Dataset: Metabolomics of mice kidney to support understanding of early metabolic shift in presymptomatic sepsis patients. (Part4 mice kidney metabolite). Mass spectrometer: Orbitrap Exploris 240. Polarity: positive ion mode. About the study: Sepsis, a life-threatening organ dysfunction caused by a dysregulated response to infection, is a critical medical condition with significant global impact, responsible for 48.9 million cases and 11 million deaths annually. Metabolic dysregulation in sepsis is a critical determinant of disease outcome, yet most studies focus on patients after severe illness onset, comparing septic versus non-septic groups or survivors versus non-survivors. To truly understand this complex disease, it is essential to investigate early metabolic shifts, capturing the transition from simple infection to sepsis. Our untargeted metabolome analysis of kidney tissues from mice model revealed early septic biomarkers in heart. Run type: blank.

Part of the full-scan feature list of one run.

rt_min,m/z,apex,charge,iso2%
10.14,144.102,6.5e4,-,-
10.14,361.222,6.3e4,-,-
10.15,549.416,2.1e5,2,-
10.15,250.214,1.9e5,-,-
10.15,631.392,7.8e4,-,-
10.15,343.296,7.6e4,-,-
10.15,143.070,7.4e4,-,-
10.15,479.371,6.9e4,-,-
10.15,207.174,5.7e4,-,-
10.15,319.284,5.4e4,-,-
10.16,512.795,8.8e4,-,-
10.16,129.055,8.6e4,-,-
10.16,314.277,8.2e4,-,-
10.16,600.698,7.7e4,-,-
10.16,609.882,7.5e4,-,-
10.16,300.290,6.6e4,-,-
10.16,502.841,6.1e4,-,-
10.17,521.829,8.3e4,-,-
10.17,249.206,8.1e4,-,-
10.17,230.183,6.5e4,-,-
10.17,528.767,6.3e4,-,-
10.17,119.085,5.8e4,-,-
10.17,135.102,5.7e4,-,-
10.18,139.112,7.9e4,-,-
10.19,313.274,4.4e5,-,-
10.19,321.240,1.4e5,-,-
10.19,336.311,5.9e4,-,-
10.20,296.899,8.3e4,-,-
10.20,586.453,7.9e4,-,-
10.20,615.455,7.9e4,-,-
10.20,287.269,6.3e4,-,-
10.20,103.050,6.1e4,-,-
10.21,624.237,8.8e4,-,-
10.21,472.781,5.8e4,-,-
10.21,218.211,5.4e4,-,-
10.21,427.378,5.3e4,-,-
10.23,320.316,1.5e5,-,-
10.23,387.322,1.1e5,-,-
10.23,571.429,8.8e4,-,-
10.23,299.014,8.1e4,-,-
10.23,542.426,8.1e4,-,-
10.23,548.453,6.2e4,-,-
10.23,511.328,5.9e4,-,-
10.24,303.289,1.4e5,-,-
10.24,467.875,8.3e4,-,-
10.25,498.400,1.1e5,-,-
10.25,85.101,7.4e4,-,-
10.25,716.438,7.2e4,-,-
10.25,283.225,6.9e4,-,-
10.25,93.070,5.7e4,-,-
10.26,254.248,6.6e4,-,-
10.27,311.295,1.5e5,-,-
10.27,454.374,1.1e5,-,-
10.27,401.128,9.1e4,-,-
10.27,422.311,6.8e4,-,-
10.28,283.263,4.0e5,1,-
10.28,385.154,4.0e5,-,-
10.28,394.214,2.1e5,-,-
10.28,410.348,9.2e4,-,-
10.28,265.253,9.1e4,-,-
10.28,318.264,8.8e4,-,-
10.28,440.869,8.0e4,-,-
10.28,70.073,7.4e4,-,-
10.28,653.407,7.0e4,-,-
10.28,499.815,6.8e4,-,-
10.28,253.180,6.6e4,-,-
10.29,194.115,5.0e5,-,-
10.29,305.269,1.5e5,-,-
10.29,352.246,1.1e5,-,-
10.29,521.829,9.7e4,-,-
10.29,135.080,7.5e4,-,-
10.29,142.123,6.7e4,-,-
10.29,89.964,6.3e4,-,-
10.30,281.210,8.9e4,-,-
10.30,518.813,7.9e4,-,-
10.30,278.247,7.9e4,-,-
10.30,557.349,7.9e4,-,-
10.30,347.125,7.3e4,-,-
10.30,67.054,5.5e4,-,-
10.31,609.882,7.7e4,-,-
10.31,564.359,6.6e4,-,-
10.31,556.442,6.3e4,-,-
10.31,154.123,6.3e4,-,-
10.31,197.117,6.1e4,-,-
10.32,527.403,1.8e5,2,-
10.32,477.301,9.8e4,-,-
10.32,345.257,7.8e4,-,-
10.33,399.272,9.8e4,-,-
10.33,670.233,6.6e4,-,-
10.33,88.039,6.0e4,-,-
10.35,127.075,7.1e4,-,-
10.35,291.195,5.9e4,-,-
10.36,300.290,8.5e4,-,-
10.36,495.224,7.1e4,-,-
10.37,309.241,7.7e4,-,-
10.37,213.185,7.6e4,-,-
10.37,111.080,7.5e4,-,-
10.37,187.096,6.1e4,-,-
10.38,794.600,8.9e4,-,-
10.38,467.875,7.5e4,-,-
10.38,546.400,7.1e4,-,-
10.39,321.240,8.3e4,-,-
10.40,246.863,8.1e4,-,-
10.40,183.174,7.7e4,-,-
10.40,287.149,7.1e4,-,-
10.40,380.337,6.2e4,-,-
10.40,233.175,5.9e4,-,-
10.42,487.211,1.5e5,-,-
10.42,329.279,1.1e5,-,-
10.42,99.044,9.0e4,-,-
10.42,440.268,6.3e4,-,-
10.42,570.458,6.0e4,-,-
10.42,103.075,5.9e4,-,-
10.42,295.226,5.5e4,-,-
10.43,364.342,4.3e5,1,-
10.43,471.237,3.8e5,1,-
10.43,444.299,2.7e5,-,-
10.43,449.255,2.6e5,-,-
10.43,347.316,1.2e5,-,-
10.43,311.295,8.7e4,-,-
10.43,200.165,6.2e4,-,-
10.43,269.137,5.7e4,-,-
10.43,239.201,5.5e4,-,-
10.44,287.269,7.1e4,-,-
10.44,153.127,5.7e4,-,-
10.44,423.275,5.7e4,-,-
10.46,371.101,2.5e5,-,-
10.46,470.812,1.4e5,-,-
10.46,521.773,1.0e5,-,-
10.46,89.071,8.1e4,-,-
10.46,469.296,7.4e4,-,-
10.46,609.881,6.5e4,-,-
10.47,804.490,7.6e4,-,-
10.48,571.430,6.8e4,-,-
10.48,187.133,6.6e4,-,-
10.48,144.983,6.3e4,-,-
10.48,185.154,6.2e4,-,-
10.49,760.464,7.3e4,-,-
10.49,548.452,6.9e4,-,-
10.49,246.178,6.8e4,-,-
10.49,632.277,5.8e4,-,-
10.50,228.232,4.2e5,1,-
10.50,535.336,9.8e4,-,-
10.50,564.359,9.3e4,-,-
10.50,467.302,5.4e4,-,-
10.51,415.211,8.1e4,-,-
10.51,267.231,6.2e4,-,-
10.52,688.521,3.5e5,1,-
10.52,314.269,1.8e5,-,-
10.52,505.390,1.3e5,2,-
10.52,213.185,8.5e4,-,-
10.52,440.869,7.3e4,-,-
10.52,350.947,7.1e4,-,-
10.52,103.050,6.4e4,-,-
10.52,109.065,6.3e4,-,-
10.52,313.178,6.2e4,-,-
10.52,365.303,6.1e4,-,-
10.53,507.793,3.1e5,-,-
10.53,149.961,1.8e5,-,-
10.53,502.840,1.3e5,-,-
10.53,481.818,1.1e5,-,-
10.53,331.889,9.3e4,-,-
10.53,174.962,7.0e4,-,-
10.53,291.195,6.7e4,-,-
10.53,163.075,6.5e4,-,-
10.53,88.022,5.5e4,-,-
10.54,631.393,8.5e4,-,-
10.54,183.138,7.2e4,-,-
10.54,318.264,6.2e4,-,-
10.54,361.222,5.9e4,-,-
10.54,670.233,5.8e4,-,-
10.56,279.232,1.6e5,-,-
10.56,645.499,1.4e5,-,-
10.56,127.075,7.0e4,-,-
10.56,323.916,6.9e4,-,-
10.56,136.990,6.8e4,-,-
10.57,408.369,4.3e5,1,-
10.57,515.263,2.8e5,-,-
10.57,531.237,1.0e5,-,-
10.57,144.065,8.0e4,-,-
10.58,493.281,2.1e5,-,-
10.58,491.309,9.6e4,-,-
10.58,391.342,8.6e4,-,-
10.58,579.362,6.8e4,-,-
10.59,362.212,1.7e5,-,-
10.59,384.193,1.2e5,-,-
10.59,255.158,7.5e4,-,-
10.59,347.126,6.2e4,-,-
10.60,379.238,4.0e5,1,-
10.60,250.086,2.8e5,-,-
10.60,241.216,1.9e5,-,-
10.60,463.343,8.2e4,-,-
10.60,521.829,8.2e4,-,-
10.60,624.237,7.8e4,-,-
10.60,402.358,7.2e4,-,-
10.60,397.272,6.3e4,-,-
10.60,321.206,6.1e4,-,-
10.61,254.248,1.5e5,-,-
10.61,572.453,1.3e5,-,-
10.61,135.080,1.0e5,-,-
